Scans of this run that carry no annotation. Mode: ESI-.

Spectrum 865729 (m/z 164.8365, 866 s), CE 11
> 25 % | 164.8361
≤ 25 % | 108.0219 / 109.9954 / 111.0402 / 114.9993 / 116.9751 / 116.9951 / 121.0294 / 122.8792 / 124.0120 / 129.8711 / 138.9992 / 140.9973 / 144.9861

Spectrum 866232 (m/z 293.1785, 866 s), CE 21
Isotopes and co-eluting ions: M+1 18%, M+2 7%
> 25 % | 228.9903 / 293.1797
≤ 25 % | 128.9970 / 159.0253 / 178.9929 / 193.1594 / 205.0015 / 206.9899 / 226.9905 / 234.9845 / 251.9814 / 252.9925 / 254.9942 / 256.9818 / 266.9857 / 274.9908 / 276.9896 / 277.0037

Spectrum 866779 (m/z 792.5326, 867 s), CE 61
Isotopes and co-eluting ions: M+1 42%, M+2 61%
> 25 % | 168.0417 / 255.2320 / 279.2320 / 281.2481
≤ 25 % | 186.9957 / 224.0707 / 256.2339 / 257.2408 / 280.1779 / 280.2371 / 282.2501 / 290.9871 / 338.9872 / 364.9815 / 400.9836 / 428.9923 / 474.9795 / 488.9797

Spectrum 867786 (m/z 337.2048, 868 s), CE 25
> 25 % | 183.0111 / 184.0181 / 278.9857 / 290.9838 / 316.9854 / 337.2019
≤ 25 % | 116.9964 / 216.9859 / 228.9902 / 232.9825 / 236.9938 / 250.9947 / 252.9899 / 254.9888 / 266.9850 / 272.9968 / 296.9950 / 298.9926

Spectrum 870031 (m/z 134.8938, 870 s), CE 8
> 25 % | 134.8925
≤ 25 % | 100.9257 / 101.9205

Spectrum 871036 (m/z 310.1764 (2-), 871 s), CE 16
> 25 % | 149.0947 / 183.0108 / 244.9860 / 272.9937 / 290.9846 / 292.9820 / 310.1767 / 312.1716 / 313.0054 / 313.1624
≤ 25 % | 184.0154 / 202.9917 / 204.9905 / 222.9962 / 250.9946 / 252.9890 / 270.9890 / 293.0036

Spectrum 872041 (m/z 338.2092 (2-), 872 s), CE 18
> 25 % | 183.0123 / 216.9883 / 236.9946 / 254.9866 / 278.9863 / 298.9921 / 318.9890 / 340.2015 / 340.9824 / 341.1957
≤ 25 % | 116.9953 / 194.9872 / 270.9817 / 299.0113 / 300.9879 / 319.0222 / 320.9790 / 320.9984

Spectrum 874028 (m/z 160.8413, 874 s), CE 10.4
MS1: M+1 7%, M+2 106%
> 25 % | 160.8408
≤ 25 % | 114.9919 / 115.0217 / 118.0249 / 140.9968

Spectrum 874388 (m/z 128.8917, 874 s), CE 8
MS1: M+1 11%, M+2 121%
> 25 % | 128.8906
≤ 25 % | 128.9906

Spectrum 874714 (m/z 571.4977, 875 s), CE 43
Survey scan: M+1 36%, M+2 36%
> 25 % | 108.9897 / 130.8902 / 145.0517 / 146.8638 / 149.0974 / 152.8840 / 187.0989 / 216.1691 / 240.9807 / 310.9998 / 314.9852 / 323.9834 / 327.9912 / 366.9673 / 376.9826 / 384.9719 / 394.9897 / 404.9769

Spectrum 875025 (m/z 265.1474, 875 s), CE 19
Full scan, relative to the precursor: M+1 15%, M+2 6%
> 25 % | 265.1469
≤ 25 % | 116.9945 / 121.0126 / 121.0250 / 146.8653 / 147.0084 / 148.8622 / 150.8611 / 178.9923 / 179.0344 / 199.0002 / 216.9745 / 217.0040 / 228.9863 / 244.9702 / 244.9948 / 247.0004 / 248.9774

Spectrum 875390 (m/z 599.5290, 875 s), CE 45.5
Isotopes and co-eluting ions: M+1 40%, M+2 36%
> 25 % | 101.0026 / 122.9484 / 125.0961 / 130.9661 / 144.9652 / 145.0531 / 146.8651 / 162.8383 / 180.9877 / 204.9886 / 224.0677 / 254.7689 / 302.9872 / 376.9732 / 396.9851 / 406.9682 / 416.9942 / 442.9525

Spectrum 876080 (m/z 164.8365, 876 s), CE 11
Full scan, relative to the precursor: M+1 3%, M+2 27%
> 25 % | 164.8336
≤ 25 % | 116.9955 / 120.9327 / 121.0054 / 123.9927

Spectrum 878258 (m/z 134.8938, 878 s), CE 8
> 25 % | 100.9251 / 116.9951 / 134.8943
≤ 25 % | 108.0213 / 117.9946

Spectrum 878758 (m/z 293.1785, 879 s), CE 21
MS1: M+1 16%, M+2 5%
> 25 % | 293.1786
≤ 25 % | 142.9939 / 178.9932 / 180.9906 / 192.1086 / 193.1544 / 204.9968 / 228.9896 / 234.9769 / 244.9875 / 251.9746 / 252.9876 / 254.9881 / 255.0044 / 266.9825 / 272.9796 / 272.9957 / 275.0107

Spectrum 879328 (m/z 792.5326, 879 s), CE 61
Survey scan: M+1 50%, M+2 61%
> 25 % | 255.2325 / 279.2319 / 281.2478
≤ 25 % | 144.8692 / 146.8664 / 154.9886 / 168.0426 / 224.0704 / 255.1976 / 256.2383 / 278.9875 / 280.2354 / 281.2034 / 282.2510 / 352.9731 / 548.9742

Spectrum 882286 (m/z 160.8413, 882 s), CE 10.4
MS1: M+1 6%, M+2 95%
> 25 % | 160.8431
≤ 25 % | 117.9273 / 119.0104 / 127.8728 / 142.9932

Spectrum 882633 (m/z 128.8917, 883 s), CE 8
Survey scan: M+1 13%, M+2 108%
> 25 % | 128.8915 / 128.9933
≤ 25 % | 129.2658

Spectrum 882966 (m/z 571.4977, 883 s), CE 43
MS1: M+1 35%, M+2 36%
> 25 % | 108.9885 / 113.0122 / 113.9940 / 130.9944 / 145.0524 / 146.8655 / 268.9713 / 274.9725 / 282.9908 / 327.0021 / 328.9861 / 338.9919 / 344.0237 / 345.9830 / 359.9808 / 370.9925 / 384.9924 / 434.9844

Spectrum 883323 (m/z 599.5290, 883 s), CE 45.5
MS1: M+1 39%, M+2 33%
> 25 % | 118.9918 / 146.9889 / 194.9828 / 208.2670 / 242.9852 / 256.7221 / 266.9689 / 268.9833 / 279.0077 / 318.9864 / 320.9664 / 376.9833 / 385.9995 / 386.9826 / 387.9900 / 416.9838 / 420.9747 / 482.9795

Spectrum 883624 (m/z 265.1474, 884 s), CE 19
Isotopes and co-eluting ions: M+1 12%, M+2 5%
> 25 % | 147.0074 / 216.9882 / 265.1470
≤ 25 % | 104.9953 / 116.0019 / 116.9944 / 121.0291 / 142.9935 / 144.9906 / 146.8663 / 177.0087 / 177.0196 / 178.9889 / 179.0350 / 185.8539 / 190.9898 / 226.9850 / 244.9935

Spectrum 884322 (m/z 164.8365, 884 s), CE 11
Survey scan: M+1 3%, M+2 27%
> 25 % | 114.9993 / 116.9945 / 119.0108 / 164.8373
≤ 25 % | 103.0000 / 122.9320 / 134.0795 / 137.0364

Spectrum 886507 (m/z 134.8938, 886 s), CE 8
> 25 % | 134.8932
≤ 25 % | 100.0443 / 116.9834 / 116.9965 / 117.0132

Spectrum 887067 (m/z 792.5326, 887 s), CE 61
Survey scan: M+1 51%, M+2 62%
> 25 % | 255.2315 / 279.2328
≤ 25 % | 144.8689 / 168.0419 / 204.9856 / 224.0685 / 254.7576 / 256.2378 / 261.2213 / 280.2364 / 281.2461 / 282.2479 / 386.9825 / 389.1724 / 412.9789 / 452.9745 / 459.9760 / 490.9934

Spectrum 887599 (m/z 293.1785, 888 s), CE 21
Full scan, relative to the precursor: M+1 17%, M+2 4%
> 25 % | 254.9852 / 293.1798
≤ 25 % | 137.0019 / 142.9890 / 150.9368 / 178.9888 / 180.9893 / 191.0119 / 212.9827 / 214.9964 / 228.9897 / 232.9763 / 239.9821 / 252.9887 / 255.0060 / 256.9824 / 260.9783 / 266.9807

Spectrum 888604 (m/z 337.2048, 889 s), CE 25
> 25 % | 183.0114 / 337.2023
≤ 25 % | 116.9941 / 184.0161 / 202.9904 / 204.9878 / 216.9888 / 232.9818 / 252.9890 / 254.9852 / 266.9872 / 278.9837 / 290.9870 / 296.9976 / 298.9952 / 316.9871 / 318.9781 / 319.0042

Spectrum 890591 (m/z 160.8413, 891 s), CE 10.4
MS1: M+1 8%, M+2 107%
> 25 % | 160.8408
≤ 25 % | 118.9914 / 119.0143 / 119.0294 / 133.0662 / 140.9946

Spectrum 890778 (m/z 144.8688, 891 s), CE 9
> 25 % | 144.8703
≤ 25 % | 104.0387 / 127.1486

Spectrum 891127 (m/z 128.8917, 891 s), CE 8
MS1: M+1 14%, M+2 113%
> 25 % | 128.8913
≤ 25 % | 128.9990 / 129.0177 / 129.2460

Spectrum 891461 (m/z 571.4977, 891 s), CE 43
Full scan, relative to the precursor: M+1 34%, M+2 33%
> 25 % | 112.9178 / 144.8571 / 144.8698 / 173.0700 / 180.9920 / 252.9938 / 253.0078 / 299.2595 / 304.9821 / 325.9984 / 341.9865 / 346.9897 / 364.0105 / 370.9755 / 376.9798 / 416.9885 / 472.9785 / 513.9817

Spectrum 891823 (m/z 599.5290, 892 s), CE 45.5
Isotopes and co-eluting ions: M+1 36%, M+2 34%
> 25 % | 100.9333 / 136.9535 / 144.8690 / 169.9935 / 170.9835 / 221.1164 / 246.0072 / 254.7681 / 266.9823 / 292.9840 / 303.9919 / 326.9860 / 354.9847 / 368.6531 / 390.9793 / 396.9854 / 406.9866 / 460.9816

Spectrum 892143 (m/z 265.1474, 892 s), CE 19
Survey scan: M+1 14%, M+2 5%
> 25 % | 216.9882 / 265.1469
≤ 25 % | 102.9982 / 104.9939 / 116.9952 / 121.0284 / 146.8702 / 147.0098 / 148.8610 / 178.9937 / 198.9952 / 200.9948 / 226.9655 / 226.9953 / 236.9843 / 244.9867 / 246.9984 / 248.9887

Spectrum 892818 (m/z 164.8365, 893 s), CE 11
> 25 % | 116.9968 / 121.0256 / 122.9357 / 127.0016 / 164.8377
≤ 25 % | 120.9403 / 124.0118 / 135.0416 / 159.9746

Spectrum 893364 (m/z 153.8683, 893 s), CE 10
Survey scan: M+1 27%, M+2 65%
> 25 % | 110.9077 / 153.8667
≤ 25 % | 105.9866 / 106.9816 / 110.9710 / 111.0606 / 112.9031 / 116.9944 / 118.8966 / 119.8971 / 120.8969 / 135.0052

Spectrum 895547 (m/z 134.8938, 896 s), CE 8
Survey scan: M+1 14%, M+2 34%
> 25 % | 134.8954
≤ 25 % | 102.1190 / 114.9993 / 116.9831

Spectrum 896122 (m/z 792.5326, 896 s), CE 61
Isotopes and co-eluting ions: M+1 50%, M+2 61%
> 25 % | 255.2319 / 279.2323 / 281.2480
≤ 25 % | 168.0421 / 170.9867 / 197.0026 / 224.0685 / 256.2366 / 256.9801 / 260.7453 / 260.7606 / 280.2355 / 282.2543 / 283.2642 / 400.9783 / 424.9637 / 462.9812 / 463.9860

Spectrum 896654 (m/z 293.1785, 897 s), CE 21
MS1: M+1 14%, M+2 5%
> 25 % | 266.9886 / 293.1788
≤ 25 % | 116.9947 / 159.0204 / 183.0109 / 187.0000 / 193.1584 / 206.9839 / 220.9818 / 226.9963 / 228.9883 / 234.9933 / 237.0911 / 242.9846 / 244.9816 / 254.9871 / 256.9814 / 276.9805

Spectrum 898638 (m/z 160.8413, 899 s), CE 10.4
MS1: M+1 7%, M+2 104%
> 25 % | 142.9890 / 160.8405
≤ 25 % | 117.0358 / 119.0153

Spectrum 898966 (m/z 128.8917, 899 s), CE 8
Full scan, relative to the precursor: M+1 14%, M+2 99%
> 25 % | 128.8919
≤ 25 % | 128.9892

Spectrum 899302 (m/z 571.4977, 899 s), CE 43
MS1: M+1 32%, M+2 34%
> 25 % | 127.0387 / 144.8649 / 146.8663 / 158.9851 / 188.8713 / 194.0454 / 213.1851 / 219.0091 / 276.9736 / 296.9964 / 304.9827 / 340.9812 / 358.9924 / 376.9804 / 388.9849 / 430.9802 / 454.9914 / 533.9927

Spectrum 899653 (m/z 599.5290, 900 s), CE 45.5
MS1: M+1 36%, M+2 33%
> 25 % | 120.9906 / 148.8319 / 151.0012 / 187.0948 / 194.9741 / 275.0156 / 284.0105 / 290.9848 / 297.0057 / 332.9981 / 348.9899 / 352.9815 / 361.9802 / 376.9848 / 378.0018 / 392.9720 / 404.9687 / 458.9892

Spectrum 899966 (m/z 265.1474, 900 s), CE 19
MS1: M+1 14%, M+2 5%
> 25 % | 265.1480
≤ 25 % | 107.0809 / 121.0259 / 142.9899 / 144.8692 / 147.0072 / 147.1070 / 148.8633 / 160.9902 / 178.9909 / 192.9884 / 204.9910 / 206.9885 / 216.9895 / 220.9777 / 238.9904 / 247.9988 / 248.9786

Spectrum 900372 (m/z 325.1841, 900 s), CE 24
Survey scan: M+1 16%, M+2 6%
> 25 % | 183.0110 / 325.1845
≤ 25 % | 148.8605 / 149.0970 / 184.0191 / 195.0125 / 218.9861 / 240.9912 / 242.9881 / 243.0064 / 264.9888 / 266.9875 / 277.9931 / 286.9963 / 288.9917 / 304.9830 / 306.9817 / 311.9784

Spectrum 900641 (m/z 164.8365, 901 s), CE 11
> 25 % | 164.8343
≤ 25 % | 116.9718 / 116.9935 / 121.9495 / 122.0379 / 124.8885 / 129.8721 / 133.8589 / 136.0167 / 144.9867 / 146.9930

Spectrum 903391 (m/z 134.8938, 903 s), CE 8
> 25 % | 134.8945
≤ 25 % | 100.9256 / 116.9965

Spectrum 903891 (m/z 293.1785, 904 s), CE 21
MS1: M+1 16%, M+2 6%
> 25 % | 178.9917 / 183.0126 / 193.1591 / 228.9905 / 249.0027 / 254.9863 / 293.1781
≤ 25 % | 101.0062 / 116.9947 / 130.9933 / 140.9933 / 224.9878 / 234.9862 / 251.9839 / 256.9839 / 266.9673 / 272.9967 / 274.9976

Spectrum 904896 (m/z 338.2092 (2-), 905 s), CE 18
> 25 % | 183.0117 / 216.9884 / 278.9894 / 298.9885 / 320.9823 / 340.2023 / 340.9853
≤ 25 % | 116.9961 / 236.9939 / 248.9926 / 254.9810 / 257.0023 / 258.9900 / 290.9890 / 292.9835 / 300.9908 / 318.9888 / 341.1976

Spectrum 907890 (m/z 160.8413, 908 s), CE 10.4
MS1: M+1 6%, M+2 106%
> 25 % | 142.9917 / 160.8410
≤ 25 % | 118.0287

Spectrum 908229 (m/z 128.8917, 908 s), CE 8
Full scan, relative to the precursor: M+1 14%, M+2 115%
> 25 % | 128.8745 / 128.8922 / 128.9961
≤ 25 % | 129.2737

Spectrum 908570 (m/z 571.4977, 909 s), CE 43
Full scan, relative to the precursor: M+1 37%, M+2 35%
> 25 % | 134.9123 / 144.8693 / 182.9614 / 203.0381 / 222.9792 / 267.9839 / 278.9877 / 303.0035 / 304.9880 / 306.9989 / 308.9967 / 310.9953 / 328.9646 / 331.0051 / 351.0412 / 471.2664 / 535.9733 / 556.4400

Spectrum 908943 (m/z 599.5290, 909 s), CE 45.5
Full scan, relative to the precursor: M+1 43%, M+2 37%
> 25 % | 125.0928 / 128.9889 / 146.8619 / 184.9837 / 187.0020 / 187.0990 / 216.9891 / 243.0068 / 254.7562 / 254.9896 / 335.0059 / 340.9746 / 370.9789 / 376.9743 / 386.9861 / 402.9763 / 416.9968 / 540.9695

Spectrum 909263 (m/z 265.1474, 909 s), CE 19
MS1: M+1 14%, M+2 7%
> 25 % | 116.9952 / 147.0067 / 178.9930 / 216.9886 / 265.1472
≤ 25 % | 119.0080 / 121.0291 / 122.0354 / 138.9913 / 146.8660 / 148.8594 / 150.8576 / 170.8926 / 206.9836 / 228.9886 / 244.9855 / 246.0239 / 248.9945

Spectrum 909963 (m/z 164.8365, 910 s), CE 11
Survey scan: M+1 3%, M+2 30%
> 25 % | 116.9944 / 164.8365
≤ 25 % | 114.9918 / 118.0021 / 121.9495 / 124.0153 / 131.8688 / 144.9831 / 152.8678

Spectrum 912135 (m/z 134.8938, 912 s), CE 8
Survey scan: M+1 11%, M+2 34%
> 25 % | 116.9946 / 134.8938
≤ 25 % | 100.9211 / 115.0012

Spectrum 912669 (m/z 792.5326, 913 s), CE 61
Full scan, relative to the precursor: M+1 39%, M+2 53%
> 25 % | 255.2328 / 279.2332 / 281.2480
≤ 25 % | 116.9946 / 168.0432 / 224.0647 / 256.2343 / 256.7676 / 280.2368 / 282.2504 / 310.8482 / 340.9755 / 394.9900 / 422.9784 / 453.9892 / 458.9886 / 466.9808 / 469.9741

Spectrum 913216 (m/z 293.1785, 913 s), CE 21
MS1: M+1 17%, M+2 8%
> 25 % | 293.1796
≤ 25 % | 112.9855 / 130.9937 / 132.9901 / 154.9902 / 183.0128 / 212.9890 / 217.9950 / 226.9946 / 228.9846 / 232.9875 / 252.9890 / 254.9865 / 255.0072 / 256.9921 / 266.9862 / 272.9814 / 276.9893

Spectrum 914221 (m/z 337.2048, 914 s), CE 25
> 25 % | 183.0111 / 216.9885 / 278.9852
≤ 25 % | 116.9949 / 154.9900 / 184.0183 / 204.9842 / 228.9896 / 252.9919 / 254.9856 / 266.9899 / 268.9830 / 270.9965 / 290.9858 / 298.9871 / 316.9839 / 318.9837 / 337.2061

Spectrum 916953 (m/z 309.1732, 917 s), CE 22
> 25 % | 183.0115 / 309.1732
≤ 25 % | 149.0941 / 170.0042 / 184.0170 / 192.9915 / 197.0280 / 204.9897 / 212.0520 / 224.9971 / 244.9845 / 250.9921 / 252.9881 / 266.9833 / 268.9879 / 270.9886 / 272.9937 / 290.9819

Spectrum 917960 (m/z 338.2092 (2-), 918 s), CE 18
> 25 % | 116.9956 / 183.0115 / 216.9885 / 236.9949 / 254.9851 / 278.9866 / 298.9916 / 300.9885 / 320.9818 / 340.2023 / 340.9863 / 341.1927
≤ 25 % | 108.9905 / 184.0163 / 212.9762 / 248.9946 / 318.9879 / 319.0106

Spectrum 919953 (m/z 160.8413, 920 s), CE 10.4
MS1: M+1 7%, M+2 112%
> 25 % | 160.8418
≤ 25 % | 118.0286 / 139.8750

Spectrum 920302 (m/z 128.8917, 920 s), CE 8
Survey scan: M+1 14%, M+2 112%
> 25 % | 128.8905

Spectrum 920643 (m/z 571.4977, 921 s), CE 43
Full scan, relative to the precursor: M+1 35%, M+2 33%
> 25 % | 164.9904 / 178.9926 / 188.9862 / 202.9680 / 222.9949 / 245.0053 / 274.9993 / 278.9990 / 334.9694 / 344.7538 / 344.9981 / 365.0076 / 370.9930 / 371.0079 / 376.9842 / 388.9656 / 394.9976 / 535.0230

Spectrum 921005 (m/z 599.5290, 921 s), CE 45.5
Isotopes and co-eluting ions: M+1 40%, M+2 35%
> 25 % | 116.9944 / 146.8701 / 164.9677 / 192.9914 / 200.1163 / 216.9943 / 256.7664 / 290.9861 / 294.9834 / 318.0100 / 326.9889 / 335.0158 / 376.9797 / 382.9720 / 386.9883 / 396.9919 / 397.9781 / 471.9783

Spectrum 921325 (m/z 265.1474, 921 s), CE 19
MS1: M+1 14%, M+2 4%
> 25 % | 216.9899 / 265.1472
≤ 25 % | 111.0056 / 116.9920 / 128.9960 / 146.8655 / 147.0053 / 148.8624 / 150.8854 / 154.9925 / 164.9948 / 194.9914 / 204.9880 / 206.9880 / 217.9880 / 244.9866 / 248.9986 / 249.0146

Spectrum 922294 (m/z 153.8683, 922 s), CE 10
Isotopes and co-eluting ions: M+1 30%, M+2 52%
> 25 % | 110.9078 / 153.8689
≤ 25 % | 109.8932 / 112.9052 / 123.0064 / 126.9014 / 128.9969 / 135.0018

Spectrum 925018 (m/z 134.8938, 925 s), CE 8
> 25 % | 134.8964
≤ 25 % | 100.9256 / 103.8498 / 104.9925 / 108.0190

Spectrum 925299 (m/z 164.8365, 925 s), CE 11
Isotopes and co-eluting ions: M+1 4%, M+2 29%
> 25 % | 116.9945 / 117.0051 / 136.0145 / 164.8342
≤ 25 % | 122.9320 / 146.9964

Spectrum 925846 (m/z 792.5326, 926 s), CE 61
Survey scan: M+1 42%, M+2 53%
> 25 % | 255.2322 / 279.2318 / 281.2491
≤ 25 % | 148.8633 / 168.0403 / 168.9911 / 256.2362 / 279.1817 / 280.1750 / 280.2369 / 282.2569 / 346.9815 / 353.1509 / 378.9621 / 385.0259 / 440.0053 / 464.9767 / 486.9818

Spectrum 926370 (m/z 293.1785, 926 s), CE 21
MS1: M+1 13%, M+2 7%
> 25 % | 254.9878 / 293.1779
≤ 25 % | 116.9957 / 158.0252 / 166.9822 / 178.9930 / 193.1602 / 198.9998 / 206.9858 / 212.9970 / 214.9926 / 216.9904 / 228.9855 / 229.9867 / 244.9874 / 248.9946 / 266.9884 / 274.9838

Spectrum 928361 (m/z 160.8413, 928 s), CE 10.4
> 25 % | 115.0001 / 122.9902 / 160.8427
≤ 25 % | 113.0042 / 127.8460 / 142.9924 / 143.9942

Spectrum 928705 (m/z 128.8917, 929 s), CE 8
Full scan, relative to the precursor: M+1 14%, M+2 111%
> 25 % | 128.8912
≤ 25 % | 124.2760

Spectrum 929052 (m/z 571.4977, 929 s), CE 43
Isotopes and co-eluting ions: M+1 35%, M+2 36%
> 25 % | 112.9976 / 125.0954 / 146.8676 / 168.9817 / 178.9649 / 216.9886 / 219.0629 / 230.9864 / 248.9855 / 282.9974 / 289.9929 / 301.0074 / 318.9785 / 360.9921 / 379.9897 / 388.9788 / 403.9819 / 417.9981

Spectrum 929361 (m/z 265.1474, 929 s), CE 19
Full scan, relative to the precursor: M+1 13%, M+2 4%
> 25 % | 147.0084 / 265.1470
≤ 25 % | 104.9922 / 141.0154 / 146.8595 / 148.8591 / 150.8575 / 178.9923 / 204.9904 / 205.9777 / 206.9868 / 216.9726 / 216.9881 / 217.9905 / 228.9887 / 244.9826 / 247.0035 / 248.9986

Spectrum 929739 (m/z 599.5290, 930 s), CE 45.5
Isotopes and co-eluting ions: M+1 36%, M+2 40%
> 25 % | 104.9957 / 125.0958 / 155.8617 / 187.0983 / 188.1012 / 256.7543 / 256.7701 / 281.9911 / 282.9801 / 296.0191 / 377.9816 / 385.9813 / 386.9902 / 390.9761 / 398.9662 / 454.9690 / 462.9733 / 499.9847

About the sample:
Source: Homo sapiens
Acquired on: Agilent 6550 QTOF
Study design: Case-control metabolomics of follicular fluid from women undergoing IVF, comparing women with unexplained infertility to controls whose male partners had abnormal semen parameters. Samples were analysed by HILIC and reversed-phase LC-MS/MS in positive and negative modes.
Preparation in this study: Chloroform-methanol (2:1) extraction split into aqueous and organic fractions, reconstituted in methanol-water with reserpine internal standard; HILIC and RPLC on Agilent 6550 Q-TOF, positive and negative ionization.
Material: follicular fluid
Method: RPLC negative mode
Clinical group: unexplained infertility
Sample: sample source: Follicular fluid
Dataset: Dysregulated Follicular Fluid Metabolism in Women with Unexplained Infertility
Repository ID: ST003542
